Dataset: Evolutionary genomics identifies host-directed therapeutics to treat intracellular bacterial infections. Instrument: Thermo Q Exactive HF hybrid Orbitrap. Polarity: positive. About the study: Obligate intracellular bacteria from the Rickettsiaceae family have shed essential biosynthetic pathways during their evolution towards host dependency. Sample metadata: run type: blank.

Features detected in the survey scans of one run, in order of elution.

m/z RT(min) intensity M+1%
341.157 0.47 5.9e5 -
364.233 0.47 3.8e6 18
374.254 0.47 2.3e6 20
362.217 0.47 2.1e6 21
318.191 0.47 1.9e6 18
380.228 0.47 1.7e6 17
368.228 0.47 1.5e6 -
350.217 0.47 1.4e6 17
329.157 0.47 1.3e6 -
390.212 0.47 1.2e6 23
394.244 0.47 1.1e6 22
334.186 0.47 1.0e6 -
332.206 0.47 1.0e6 16
320.207 0.47 9.0e5 -
408.223 0.47 8.3e5 -
410.239 0.47 7.9e5 -
346.186 0.47 7.1e5 -
338.217 0.47 7.1e5 -
466.265 0.47 6.7e5 -
372.238 0.47 6.5e5 -
364.197 0.47 6.1e5 -
352.233 0.48 5.3e6 16
348.202 0.48 1.6e6 -
426.270 0.48 1.5e6 19
378.212 0.48 1.2e6 21
366.249 0.48 7.7e5 -
334.222 0.48 7.4e5 -
344.207 0.48 6.8e5 -
376.197 0.48 6.8e5 -
380.264 0.48 5.9e5 -
452.249 0.48 5.9e5 -
392.228 0.49 2.0e6 22
249.170 0.49 1.4e6 11
294.227 0.49 1.1e6 -
374.217 0.49 1.1e6 26
422.239 0.49 1.0e6 -
231.159 0.49 1.0e6 -
378.249 0.49 8.4e5 -
271.152 0.49 7.9e5 -
416.228 0.49 7.0e5 -
234.206 0.49 6.4e5 -
390.229 0.49 6.4e5 -
295.211 0.49 6.2e5 -
251.185 0.49 2.8e7 14
273.167 0.49 1.1e7 12
296.243 0.49 5.0e6 16
376.233 0.49 2.3e6 32
376.306 0.49 2.1e6 17
406.244 0.49 1.8e6 -
438.270 0.49 1.3e6 21
317.174 0.49 1.2e6 -
340.250 0.49 8.7e5 -
446.239 0.49 7.2e5 24
454.265 0.49 6.4e5 -
241.227 0.49 6.2e5 -
420.224 0.49 6.1e5 -
422.275 0.50 1.1e6 -
348.238 0.51 2.4e6 17
404.228 0.51 1.3e6 -
410.275 0.51 1.1e6 24
508.312 0.51 7.2e5 -
490.265 0.51 6.8e5 -
362.254 0.51 6.1e5 -
464.250 0.51 6.1e5 -
309.227 0.52 3.6e7 16
354.285 0.52 9.0e6 20
331.209 0.52 7.2e6 15
326.254 0.52 4.8e6 18
420.259 0.52 4.1e6 24
324.238 0.52 3.2e6 17
462.270 0.52 1.9e6 25
436.254 0.52 1.8e6 26
402.249 0.52 1.6e6 26
388.233 0.52 1.6e6 23
466.302 0.52 1.6e6 29
434.275 0.52 1.5e6 27
448.255 0.52 1.4e6 20
360.238 0.52 1.3e6 -
450.270 0.52 1.3e6 33
416.264 0.52 1.2e6 27
434.239 0.52 1.1e6 26
492.281 0.52 1.0e6 24
232.191 0.52 8.7e5 -
478.265 0.52 8.3e5 -
536.307 0.52 8.1e5 36
552.338 0.52 8.1e5 -
350.254 0.52 7.6e5 -
352.269 0.52 6.8e5 -
518.296 0.52 6.7e5 -
340.269 0.52 6.7e5 -
329.194 0.52 6.7e5 -
480.317 0.52 6.4e5 30
307.211 0.52 6.2e5 -
508.276 0.52 6.1e5 -
226.180 0.52 4.7e6 17
392.264 0.52 2.2e6 18
244.191 0.52 1.9e6 -
446.275 0.52 1.6e6 29
476.286 0.52 1.5e6 27
418.280 0.52 1.4e6 21
432.260 0.52 1.4e6 28
494.296 0.52 9.5e5 -
266.173 0.52 9.5e5 -
397.184 0.52 8.8e5 -
474.306 0.52 8.1e5 34
474.270 0.52 8.0e5 43
430.244 0.52 7.3e5 -
460.255 0.52 7.0e5 30
492.316 0.52 6.9e5 34
538.323 0.52 6.8e5 -
344.243 0.52 6.6e5 -
418.244 0.53 1.8e6 20
460.290 0.53 1.7e6 22
478.301 0.53 1.6e6 27
424.254 0.53 1.4e6 23
482.296 0.53 1.1e6 25
432.296 0.53 1.0e6 34
388.269 0.53 1.0e6 23
520.312 0.53 8.6e5 40
480.280 0.53 8.5e5 35
402.285 0.53 8.5e5 -
441.210 0.53 8.3e5 -
506.296 0.53 8.3e5 -
374.234 0.53 6.7e5 -
524.343 0.53 6.6e5 31
504.281 0.53 6.0e5 -
522.292 0.53 5.9e5 -
488.322 0.53 5.8e5 -
404.264 0.54 4.0e6 18
464.286 0.54 2.1e6 28
448.291 0.54 1.9e6 24
390.249 0.54 1.8e6 22
446.311 0.54 1.4e6 27
462.306 0.54 1.4e6 33
406.280 0.54 1.1e6 24
490.301 0.54 1.0e6 -
353.145 0.54 9.1e5 -
504.317 0.54 8.7e5 -
358.222 0.54 8.5e5 -
444.296 0.54 8.3e5 -
460.327 0.54 7.5e5 28
381.189 0.54 7.4e5 -
455.226 0.54 7.1e5 -
383.205 0.54 6.9e5 -
534.327 0.54 6.9e5 39
488.286 0.54 6.9e5 -
372.275 0.54 6.8e5 -
458.275 0.54 6.8e5 36
425.215 0.54 6.7e5 -
518.333 0.54 6.6e5 30
444.260 0.54 6.5e5 -
540.338 0.54 6.5e5 -
532.311 0.54 6.5e5 41
476.322 0.54 6.4e5 -
504.298 0.54 6.3e5 -
536.343 0.54 6.2e5 32
502.301 0.54 6.1e5 -
384.296 0.54 6.8e6 19
293.196 0.54 5.2e6 14
338.254 0.54 1.9e6 19
310.222 0.54 1.4e6 -
315.178 0.54 1.2e6 -
322.186 0.54 1.2e6 -
450.307 0.54 1.2e6 -
308.207 0.54 9.7e5 -
522.328 0.54 9.3e5 28
430.281 0.54 8.2e5 -
389.251 0.54 7.9e5 -
464.322 0.54 6.2e5 26
499.252 0.54 6.1e5 -
367.269 0.55 3.0e6 19
382.280 0.55 6.4e5 -
385.184 0.56 1.5e6 17
427.231 0.56 7.4e5 -
506.333 0.56 7.3e5 32
488.303 0.56 6.0e5 -
408.259 0.56 3.8e6 23
390.285 0.56 8.5e5 -
434.311 0.56 6.6e5 -
430.317 0.57 8.8e6 27
228.196 0.57 4.3e6 14
273.254 0.57 6.1e5 -
250.178 0.58 1.9e6 -
443.226 0.58 8.6e5 -
442.338 0.59 1.9e6 20
368.264 0.59 1.9e6 21
279.093 0.61 5.7e6 19
380.214 0.61 9.5e5 -
366.198 0.61 9.5e5 -
244.227 0.61 6.5e5 -
381.311 0.61 6.2e5 -
369.189 0.62 7.0e5 18
434.256 0.62 6.7e5 18
291.217 0.64 4.4e6 17
308.243 0.64 1.3e6 12
336.275 0.64 7.9e5 15
343.296 0.66 1.0e6 20
322.259 0.69 9.8e5 19
299.183 0.69 6.5e5 13
318.191 0.71 6.1e5 17
274.274 0.72 1.6e6 18
366.285 0.72 1.3e6 19
230.248 0.73 8.3e5 12
491.309 0.75 6.6e5 44
447.283 0.75 6.8e5 44
469.296 0.75 6.4e5 70
700.427 0.76 2.4e6 40
744.453 0.76 1.9e6 42
788.479 0.76 1.5e6 46
832.506 0.76 1.0e6 52
341.280 0.77 1.2e8 20
428.385 0.77 1.3e7 27
442.401 0.77 1.0e7 28
363.262 0.77 5.0e6 21
656.401 0.77 2.4e6 40
612.375 0.77 2.3e6 37
568.348 0.77 2.2e6 33
399.333 0.77 1.7e6 25
323.269 0.77 1.7e6 -
524.322 0.77 1.4e6 35
409.343 0.77 1.2e6 27
385.317 0.77 1.1e6 26
414.369 0.77 9.8e5 20
480.296 0.77 9.7e5 31
681.553 0.77 6.3e5 47
300.145 0.80 6.5e5 19
230.248 0.83 5.1e6 15
307.248 0.83 1.2e6 16
357.147 0.86 7.6e5 21
545.395 0.87 6.7e5 36
360.311 0.88 7.8e5 23
423.358 0.89 6.8e5 -
382.317 0.97 6.1e5 21
304.300 1.04 2.7e6 24
437.374 1.04 1.8e6 41
371.163 1.04 7.5e5 19
422.374 1.09 1.1e6 29
358.201 1.17 6.6e5 26
522.319 1.20 7.6e5 28
258.279 1.24 3.3e6 19
587.367 1.24 1.1e6 73
609.380 1.24 6.6e5 67
538.458 1.25 8.5e5 36
399.251 1.25 4.9e6 21
565.354 1.25 1.7e6 61
486.356 1.25 1.4e6 26
286.274 1.25 1.4e6 19
500.372 1.25 1.2e6 28
521.328 1.26 2.7e6 71
499.314 1.26 2.2e6 60
543.341 1.26 2.2e6 64
1024.621 1.26 1.1e6 57
444.309 1.26 9.2e5 28
1068.647 1.26 6.1e5 70
980.595 1.27 1.7e6 58
477.301 1.27 1.0e6 66
572.335 1.27 6.5e5 28
936.568 1.28 2.6e6 57
848.516 1.28 3.8e6 50
892.542 1.28 3.3e6 55
336.311 1.28 9.5e5 21
308.279 1.28 8.1e5 21
385.178 1.28 6.0e5 22
804.490 1.29 3.9e6 50
298.347 1.29 1.1e6 25
291.253 1.29 7.6e5 20
760.464 1.30 3.7e6 48
716.437 1.31 3.5e6 46
672.411 1.31 3.3e6 44
628.385 1.32 2.6e6 45
584.359 1.32 2.0e6 41
530.288 1.32 1.5e6 33
540.333 1.33 1.2e6 34
478.322 1.48 2.9e6 34
529.400 1.51 3.0e6 30
332.331 1.56 3.3e6 25
450.379 1.56 2.6e6 27
448.291 1.59 1.1e7 24
425.215 1.59 9.0e6 22
504.354 1.59 1.8e6 28
441.189 1.59 7.5e5 22
476.323 1.59 6.8e5 25
403.233 1.60 6.2e6 21
490.338 1.60 2.1e6 26
434.275 1.60 1.1e6 22
305.269 1.60 7.7e5 25
350.327 1.60 6.8e5 21
322.295 1.60 6.2e5 20
375.322 1.62 9.0e5 20
766.532 1.62 7.7e5 52
722.505 1.63 9.7e5 45
529.400 1.64 1.1e8 29
551.382 1.64 8.8e6 29
678.479 1.64 1.4e6 40
619.369 1.64 6.8e5 32
528.394 1.65 7.0e6 -
634.453 1.65 1.6e6 33
590.427 1.65 1.9e6 35
546.401 1.66 1.8e6 33
502.374 1.67 1.5e6 28
458.348 1.68 8.5e5 28
487.353 1.68 6.7e6 25
509.335 1.68 1.3e6 27
531.317 1.68 8.1e5 23
284.331 1.72 1.5e6 21
550.351 1.74 1.5e6 31
402.358 1.80 1.9e6 25
298.347 1.83 1.1e6 21
639.398 1.85 8.7e5 83
617.385 1.86 1.3e6 74
326.378 1.86 2.3e6 24
595.372 1.86 1.7e6 74
372.347 1.88 1.3e7 24
573.359 1.88 2.0e6 64
1128.684 1.88 6.2e5 65
551.346 1.89 2.0e6 69
1084.657 1.89 1.1e6 59
529.333 1.90 1.5e6 67
1040.631 1.91 1.5e6 64
996.605 1.91 2.1e6 63
314.305 1.92 3.0e6 22
688.521 1.92 8.0e5 42
952.579 1.93 2.5e6 65
908.552 1.93 2.6e6 55
644.495 1.93 1.2e6 40
864.526 1.95 2.2e6 57
600.469 1.95 1.8e6 31
319.284 1.95 6.5e5 20
556.442 1.96 2.0e6 30
522.437 1.96 1.8e6 31
820.500 1.96 2.2e6 52
512.416 1.97 2.5e6 29
468.390 1.98 2.6e6 28
776.474 1.98 1.9e6 51
424.363 1.99 2.5e6 25
732.447 1.99 1.6e6 49
380.337 2.00 9.6e5 21
636.424 2.00 9.5e5 40
628.500 2.00 6.9e5 33
688.421 2.01 1.2e6 50
336.326 2.01 8.2e5 25
376.319 2.01 6.6e5 -
350.327 2.01 9.5e5 22
644.395 2.02 8.5e5 41
398.363 2.05 3.3e6 27
584.473 2.06 7.6e5 35
409.201 2.10 2.3e6 21
540.447 2.11 8.5e5 32
352.321 2.13 1.3e6 25
333.300 2.14 6.6e5 -
387.011 2.15 6.3e5 16
398.363 2.16 1.4e6 26
496.421 2.18 8.5e5 -
360.362 2.28 9.3e5 30
702.537 2.31 7.3e5 37
658.510 2.33 1.1e6 36
333.300 2.34 7.6e5 20
614.484 2.35 1.4e6 34
570.458 2.37 1.8e6 32
526.432 2.39 2.1e6 31
594.494 2.40 8.8e5 36
482.406 2.40 2.1e6 28
438.379 2.42 1.7e6 25
394.353 2.43 6.8e5 25
369.384 2.43 1.6e6 25
420.332 2.43 1.2e6 24
425.288 2.43 6.4e5 25
385.379 2.48 9.4e5 25
312.363 2.52 6.8e5 23
654.333 2.63 4.3e6 36
682.364 2.63 2.6e6 37
724.411 2.63 1.4e6 41
738.426 2.63 1.3e6 44
637.306 2.63 1.3e6 40
430.389 2.65 1.6e6 29
377.229 2.69 5.8e5 22
354.337 2.72 1.2e6 25
376.319 2.72 8.2e5 27
400.379 2.73 1.6e7 26
399.395 2.73 8.0e5 -
336.326 2.73 6.1e5 27
716.552 2.75 6.8e5 37
672.526 2.77 1.0e6 40
328.321 2.77 8.0e5 23
628.500 2.79 1.6e6 35
342.337 2.79 6.5e6 22
584.474 2.81 2.2e6 34
540.448 2.83 2.9e6 35
496.421 2.85 3.3e6 29
452.395 2.87 2.9e6 27
408.368 2.88 1.8e6 26
391.342 2.88 6.4e5 22
364.342 2.90 6.5e5 22
431.384 2.97 1.8e7 27
408.309 2.97 9.2e6 24
473.432 2.97 6.7e6 30
228.196 2.97 6.5e6 16
487.447 2.97 5.3e6 29
444.380 2.97 4.6e6 25
417.369 2.97 2.0e6 25
